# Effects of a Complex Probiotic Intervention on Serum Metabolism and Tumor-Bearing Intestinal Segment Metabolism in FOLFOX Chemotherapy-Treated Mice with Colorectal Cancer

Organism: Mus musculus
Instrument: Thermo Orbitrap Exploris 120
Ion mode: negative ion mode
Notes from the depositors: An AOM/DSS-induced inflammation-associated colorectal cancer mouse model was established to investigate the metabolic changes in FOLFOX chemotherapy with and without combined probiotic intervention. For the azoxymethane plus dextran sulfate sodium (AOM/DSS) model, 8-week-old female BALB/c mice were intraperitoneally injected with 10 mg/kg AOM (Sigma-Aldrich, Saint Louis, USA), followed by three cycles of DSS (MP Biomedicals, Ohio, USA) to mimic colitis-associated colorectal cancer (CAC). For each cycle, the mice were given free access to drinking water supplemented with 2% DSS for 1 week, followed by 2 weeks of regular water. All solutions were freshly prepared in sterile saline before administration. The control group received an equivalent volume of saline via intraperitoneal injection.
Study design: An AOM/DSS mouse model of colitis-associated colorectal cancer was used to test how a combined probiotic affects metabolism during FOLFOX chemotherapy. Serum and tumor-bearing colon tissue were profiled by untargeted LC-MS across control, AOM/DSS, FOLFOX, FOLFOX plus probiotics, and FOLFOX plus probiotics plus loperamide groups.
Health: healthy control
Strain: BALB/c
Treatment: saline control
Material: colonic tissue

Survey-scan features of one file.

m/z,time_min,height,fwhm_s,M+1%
918.506,1.25,1.6e5,5,-
282.085,1.25,1.4e5,5,-
267.072,1.26,2.1e5,7,-
1078.516,1.26,1.9e5,16,-
840.667,1.26,1.6e5,16,-
659.995,1.26,1.4e5,3,-
946.755,1.26,1.3e5,13,-
339.208,1.27,6.6e5,23,-
946.506,1.27,2.9e5,16,-
341.205,1.27,2.4e5,24,-
1104.521,1.27,2.0e5,6,-
838.503,1.28,2.6e5,17,-
948.004,1.28,1.7e5,14,53
1049.018,1.28,1.4e5,7,213
291.209,1.30,1.6e5,21,-
319.240,1.30,1.3e5,21,-
944.509,1.31,3.5e5,9,-
784.335,1.32,1.4e5,7,-
317.224,1.33,3.4e5,23,-
125.946,1.34,1.6e5,7,-
123.949,1.34,1.4e5,7,-
196.028,1.36,1.7e6,3,-
168.013,1.36,5.9e5,11,-
236.092,1.36,5.0e5,3,-
134.001,1.36,2.6e5,7,-
311.222,1.37,1.1e6,3,21
173.986,1.37,8.1e5,3,-
128.035,1.37,6.3e5,27,-
261.007,1.37,5.4e5,7,-
255.047,1.37,5.2e5,2,-
225.007,1.37,3.2e5,3,-
553.280,1.37,2.4e5,3,-
105.019,1.37,2.0e5,14,-
369.227,1.38,1.8e6,5,24
208.028,1.38,1.3e6,6,-
353.232,1.38,1.3e6,3,21
96.922,1.38,1.0e6,6,-
163.840,1.38,7.9e5,8,-
229.047,1.38,7.8e5,7,-
140.986,1.38,7.8e5,10,-
160.040,1.38,6.9e5,3,-
280.041,1.38,5.7e5,5,-
112.896,1.38,5.5e5,6,-
137.035,1.38,5.5e5,4,-
155.911,1.38,5.0e5,7,-
300.073,1.38,4.9e5,8,-
124.971,1.38,4.8e5,13,-
476.277,1.38,4.4e5,14,-
221.029,1.38,4.4e5,6,-
161.009,1.38,4.3e5,7,-
157.908,1.38,4.2e5,7,-
198.026,1.38,4.2e5,4,-
199.037,1.38,4.2e5,7,-
248.034,1.38,4.0e5,3,-
416.227,1.38,3.9e5,3,-
164.839,1.38,3.7e5,5,-
130.889,1.38,3.7e5,6,-
128.892,1.38,3.6e5,5,-
103.003,1.38,3.4e5,7,-
144.869,1.38,3.3e5,5,-
162.842,1.38,3.2e5,5,-
279.028,1.38,3.0e5,22,-
231.044,1.38,2.9e5,7,-
479.276,1.38,2.9e5,29,-
768.533,1.38,2.8e5,8,53
794.543,1.38,2.4e5,5,59
497.286,1.38,2.4e5,7,45
135.025,1.38,2.4e5,3,-
257.067,1.38,2.4e5,7,-
266.043,1.38,2.0e5,7,-
885.548,1.38,1.9e5,5,-
166.835,1.38,1.8e5,7,-
535.259,1.38,1.8e5,6,-
441.240,1.38,1.8e5,5,-
518.279,1.38,1.7e5,8,-
132.886,1.38,1.7e5,5,-
303.012,1.38,1.6e5,5,-
367.211,1.38,1.5e5,6,-
393.226,1.38,1.4e5,5,-
772.527,1.38,1.3e5,8,-
119.976,1.40,1.4e6,12,-
286.924,1.40,1.2e6,4,-
288.921,1.40,1.1e6,3,-
251.078,1.40,1.1e6,5,-
182.929,1.40,1.1e6,8,-
340.079,1.40,8.4e5,11,-
304.895,1.40,7.8e5,4,-
189.003,1.40,7.7e5,9,-
147.029,1.40,7.5e5,32,-
302.898,1.40,7.3e5,4,-
137.024,1.40,6.4e5,4,-
135.970,1.40,6.1e5,19,-
432.222,1.40,5.9e5,6,-
184.927,1.40,5.8e5,7,-
183.015,1.40,5.3e5,31,-
150.886,1.40,5.0e5,6,-
290.918,1.40,3.9e5,3,-
528.271,1.40,3.9e5,4,32
152.883,1.40,3.8e5,8,-
342.076,1.40,3.5e5,6,-
166.860,1.40,3.2e5,7,-
168.857,1.40,2.9e5,7,-
552.271,1.40,2.8e5,4,-
581.307,1.40,2.5e5,5,-
278.029,1.40,2.5e5,8,-
211.000,1.40,2.4e5,20,-
167.834,1.40,2.4e5,8,-
287.054,1.40,2.4e5,4,-
324.038,1.40,2.3e5,3,-
309.206,1.40,2.2e5,7,-
240.019,1.40,2.1e5,9,-
816.529,1.40,2.0e5,5,52
244.022,1.40,2.0e5,7,-
844.559,1.40,2.0e5,5,66
98.019,1.40,1.8e5,7,-
161.913,1.40,1.8e5,9,-
195.945,1.40,1.8e5,9,-
201.034,1.40,1.6e5,7,-
260.044,1.40,1.6e5,5,-
532.260,1.40,1.6e5,5,-
329.084,1.40,1.6e5,4,-
618.956,1.40,1.5e5,3,-
300.748,1.40,1.5e5,8,-
393.194,1.40,1.4e5,7,-
774.541,1.40,1.4e5,5,-
427.185,1.40,1.3e5,7,-
170.854,1.40,1.3e5,3,-
117.019,1.41,1.2e6,32,-
121.944,1.41,1.1e6,13,-
306.057,1.41,8.5e5,8,-
261.133,1.41,6.0e5,7,-
572.241,1.41,5.3e5,3,32
315.002,1.41,4.4e5,7,-
206.081,1.41,4.3e5,3,-
588.215,1.41,3.8e5,3,-
171.888,1.41,3.8e5,11,-
746.510,1.41,3.3e5,5,50
198.017,1.41,3.0e5,20,-
750.541,1.41,2.1e5,10,54
590.212,1.41,2.1e5,3,-
123.979,1.41,2.0e5,13,-
226.976,1.41,2.0e5,6,-
313.943,1.41,1.9e5,4,-
230.023,1.41,1.8e5,22,-
296.053,1.41,1.7e5,17,-
130.957,1.41,1.4e5,18,-
114.934,1.41,1.4e5,16,-
135.920,1.42,1.3e6,13,-
190.035,1.42,9.7e5,29,-
135.894,1.42,9.1e5,14,-
137.917,1.42,4.4e5,12,-
189.112,1.42,3.4e5,4,-
722.511,1.42,3.1e5,7,49
173.885,1.42,2.8e5,10,-
207.953,1.42,2.7e5,11,-
311.167,1.42,2.6e5,31,-
177.905,1.42,2.5e5,11,-
96.969,1.42,2.4e5,23,-
748.526,1.42,2.3e5,7,54
471.240,1.42,2.3e5,9,-
112.015,1.42,2.2e5,30,-
193.879,1.42,1.9e5,13,-
179.902,1.42,1.9e5,13,-
242.052,1.42,1.9e5,8,-
297.110,1.42,1.8e5,5,-
251.015,1.42,1.7e5,13,-
234.956,1.42,1.3e5,3,-
165.019,1.43,9.7e5,7,-
116.972,1.43,5.8e5,20,-
154.036,1.43,5.6e5,27,-
512.267,1.43,2.9e5,5,-
121.029,1.43,2.7e5,26,-
766.538,1.43,1.9e5,10,-
294.008,1.43,1.8e5,4,-
183.930,1.43,1.7e5,5,-
268.030,1.43,1.4e5,17,-
115.003,1.44,8.4e5,22,-
325.183,1.44,4.0e5,30,-
132.900,1.44,3.9e5,17,-
137.891,1.44,3.3e5,13,-
305.047,1.44,2.1e5,7,-
164.021,1.45,1.3e6,4,-
259.042,1.45,8.7e5,4,-
320.029,1.45,2.0e5,3,-
220.064,1.46,1.4e6,4,13
195.010,1.46,8.7e5,5,-
220.031,1.46,7.2e5,5,-
97.004,1.46,6.7e5,9,-
114.030,1.46,6.5e5,5,-
340.926,1.46,4.4e5,5,-
158.033,1.46,3.1e5,5,-
324.952,1.46,2.9e5,5,-
351.970,1.46,2.5e5,5,-
314.054,1.46,2.5e5,4,-
140.010,1.46,2.1e5,7,-
342.923,1.46,1.9e5,4,-
403.055,1.46,1.9e5,3,-
367.054,1.46,1.6e5,5,-
383.918,1.46,1.5e5,5,-
156.004,1.47,3.6e5,27,-
